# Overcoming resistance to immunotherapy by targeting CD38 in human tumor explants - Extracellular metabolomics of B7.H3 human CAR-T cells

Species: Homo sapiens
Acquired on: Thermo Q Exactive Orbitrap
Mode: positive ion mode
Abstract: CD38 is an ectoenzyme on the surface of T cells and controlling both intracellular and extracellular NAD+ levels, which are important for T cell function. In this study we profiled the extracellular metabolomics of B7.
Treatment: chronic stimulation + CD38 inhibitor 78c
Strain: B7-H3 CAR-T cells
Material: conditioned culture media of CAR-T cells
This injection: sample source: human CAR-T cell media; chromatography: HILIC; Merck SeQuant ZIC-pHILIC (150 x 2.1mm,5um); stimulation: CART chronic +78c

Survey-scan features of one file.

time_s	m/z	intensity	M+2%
140	204.123	5.2e5	-
140	174.113	4.9e5	-
140	258.080	4.7e5	-
140	269.113	4.0e5	-
140	169.061	3.4e5	-
141	181.097	9.2e5	-
141	537.152	7.3e5	-
141	146.060	6.7e5	-
141	133.076	4.2e5	-
141	314.124	4.0e5	-
144	132.102	1.7e6	-
144	144.048	1.1e6	-
144	260.059	6.2e5	-
144	241.082	5.6e5	-
144	179.082	3.9e5	-
144	168.102	3.9e5	-
145	127.050	2.9e6	-
145	267.145	2.5e6	-
145	193.097	1.3e6	-
145	170.081	1.0e6	-
145	142.061	7.1e5	-
145	199.071	5.9e5	-
145	196.097	5.8e5	-
145	206.093	5.8e5	-
145	274.128	4.9e5	-
145	208.108	4.8e5	-
145	167.074	4.5e5	-
145	517.165	3.5e5	-
145	126.111	3.3e5	-
145	220.108	3.3e5	-
146	109.040	1.1e6	-
146	139.087	1.1e6	-
146	175.119	6.3e5	-
146	124.076	6.3e5	-
146	384.129	5.6e5	-
146	271.056	4.9e5	-
146	167.088	4.6e5	-
146	173.129	4.2e5	-
146	117.102	3.5e5	-
146	160.081	3.5e5	-
147	121.076	1.2e6	-
147	150.075	6.3e5	-
147	160.069	3.7e5	-
148	85.076	1.2e6	-
148	170.131	5.3e5	-
148	169.141	5.3e5	-
148	124.043	3.7e5	-
150	125.107	3.6e6	-
150	109.076	3.1e6	-
150	151.123	2.4e6	-
150	215.111	1.9e6	-
150	199.097	1.8e6	-
150	250.119	1.6e6	-
150	136.063	1.1e6	-
150	141.102	1.1e6	-
150	85.040	7.0e5	-
150	168.079	6.7e5	-
150	120.068	4.3e5	-
150	142.050	4.2e5	-
150	201.076	3.2e5	-
151	198.053	2.3e6	-
151	208.097	8.5e5	-
151	172.097	6.4e5	-
151	169.126	4.6e5	-
151	279.159	4.3e5	-
151	169.128	3.8e5	-
151	130.065	3.3e5	-
152	325.085	1.0e6	-
153	222.053	2.0e6	-
153	154.050	6.4e5	-
153	220.082	5.8e5	-
153	243.106	5.3e5	-
154	186.076	3.4e6	-
154	213.124	2.2e6	-
154	137.082	1.3e6	-
154	114.066	5.5e5	-
154	162.066	3.5e5	-
155	138.066	1.4e6	-
155	239.049	5.7e5	-
155	242.284	3.3e5	-
156	138.091	7.6e5	-
158	112.112	5.4e5	-
158	169.076	5.0e5	-
158	182.081	5.0e5	-
158	271.043	4.7e5	-
158	175.087	4.5e5	-
158	257.064	3.4e5	-
159	89.060	1.3e6	-
159	260.186	1.1e6	-
159	125.082	1.0e6	-
159	323.106	9.0e5	-
159	156.077	8.7e5	-
159	86.096	7.6e5	-
159	157.170	7.1e5	-
159	182.045	7.1e5	-
159	188.128	7.0e5	-
159	157.072	4.3e5	-
159	218.103	4.2e5	-
159	107.060	3.6e5	-
159	178.098	3.5e5	-
159	345.088	3.4e5	-
159	169.109	3.2e5	-
160	168.123	3.7e6	-
160	76.039	1.7e6	-
160	202.108	1.4e6	-
160	130.086	1.2e6	-
160	116.017	8.6e5	-
160	147.055	7.8e5	-
160	251.103	7.2e5	-
160	137.107	6.5e5	-
160	110.060	5.5e5	-
160	257.113	5.3e5	-
160	372.129	4.3e5	-
160	112.051	4.2e5	-
160	230.066	3.8e5	-
161	98.071	1.9e6	-
161	199.144	1.8e6	-
161	173.079	1.7e6	-
161	101.071	5.9e5	-
161	117.066	4.5e5	-
161	193.109	4.2e5	-
162	194.092	6.4e5	-
162	150.055	3.9e5	-
162	256.082	3.6e5	-
163	170.045	2.5e6	-
163	228.087	9.6e5	-
163	238.045	3.3e5	-
165	153.066	1.4e6	-
166	211.108	3.0e6	-
166	124.063	1.8e6	-
166	183.077	1.7e6	-
166	206.139	1.5e6	-
166	185.129	1.4e6	-
166	146.045	8.3e5	-
166	139.050	8.0e5	-
166	283.093	6.8e5	-
166	198.076	6.0e5	-
166	156.061	5.9e5	-
166	200.092	5.0e5	-
166	209.129	4.2e5	-
166	216.063	3.5e5	-
167	298.097	1.6e6	-
167	206.103	6.5e5	-
167	156.059	6.3e5	-
168	169.097	2.0e6	-
168	156.072	5.5e5	-
168	131.082	4.8e5	-
168	210.076	4.6e5	-
169	183.113	2.2e6	-
169	197.092	1.1e6	-
169	172.061	3.7e5	-
170	154.098	3.0e6	-
170	188.056	2.0e6	-
170	161.071	1.4e6	-
170	181.109	1.3e6	-
170	206.066	1.1e6	-
170	221.092	1.1e6	-
170	139.039	1.1e6	-
170	199.108	7.7e5	-
170	273.108	4.5e5	-
170	110.024	3.9e5	-
172	202.180	3.5e6	-
172	100.076	1.9e6	-
172	455.114	1.2e6	-
172	187.060	1.1e6	-
172	228.048	1.0e6	-
172	242.223	6.7e5	-
172	279.091	5.4e5	-
172	159.121	4.0e5	-
172	280.102	4.0e5	-
172	250.092	3.6e5	-
172	262.129	3.5e5	-
172	268.082	3.5e5	-
173	138.055	2.8e6	-
173	157.061	2.1e6	-
173	190.098	1.6e6	-
173	156.071	4.4e5	-
173	254.064	3.7e5	-
173	272.186	3.4e5	-
173	289.118	3.4e5	-
173	211.119	3.3e5	-
173	102.091	3.2e5	-
174	110.071	1.0e6	-
174	143.045	3.4e5	-
175	232.082	1.4e6	-
176	118.065	1.4e6	-
176	128.051	1.4e6	-
176	174.022	7.2e5	-
176	201.124	6.8e5	-
176	172.006	5.8e5	-
177	227.066	2.7e6	-
177	123.050	1.9e6	-
177	120.066	1.7e6	-
177	123.048	1.3e6	-
177	225.087	1.1e6	-
177	244.082	5.0e5	-
177	248.103	4.5e5	-
177	227.055	4.4e5	-
177	127.055	4.1e5	-
177	252.108	4.0e5	-
